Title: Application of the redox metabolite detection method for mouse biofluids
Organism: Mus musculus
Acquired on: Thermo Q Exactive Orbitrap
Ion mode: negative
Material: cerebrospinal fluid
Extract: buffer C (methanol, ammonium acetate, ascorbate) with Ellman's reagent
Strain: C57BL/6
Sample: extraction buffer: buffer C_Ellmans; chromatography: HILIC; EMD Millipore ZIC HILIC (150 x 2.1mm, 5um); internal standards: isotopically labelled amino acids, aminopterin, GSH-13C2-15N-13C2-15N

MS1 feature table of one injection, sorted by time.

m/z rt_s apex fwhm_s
365.009 481 4.1e4 15
415.009 481 3.9e4 8
350.054 481 3.7e4 15
197.996 481 3.5e4 12
130.889 481 3.5e4 14
312.909 481 3.2e4 15
145.123 481 3.2e4 44
92.928 483 3.4e5 24
308.067 483 2.3e5 11
137.034 483 2.0e5 15
75.009 483 1.9e5 23
357.068 483 1.0e5 12
316.991 483 9.4e4 13
162.839 483 9.3e4 26
279.059 483 9.0e4 5
310.998 483 7.9e4 12
150.887 483 6.7e4 24
200.020 483 5.7e4 21
245.007 483 5.7e4 18
100.012 483 5.5e4 27
246.057 483 5.5e4 6
349.039 483 5.4e4 23
124.988 483 4.8e4 18
238.007 483 4.8e4 13
318.047 483 4.4e4 12
313.023 483 4.3e4 12
103.999 483 4.0e4 17
311.062 483 3.9e4 11
268.801 483 3.3e4 21
317.049 483 3.2e4 11
280.056 484 2.9e5 12
135.035 484 1.5e5 15
135.034 484 1.2e5 15
310.067 484 8.9e4 11
222.999 484 7.3e4 14
287.039 484 7.2e4 16
323.060 484 4.4e4 12
242.221 484 3.5e4 8
223.997 484 3.4e4 14
181.985 487 1.6e5 17
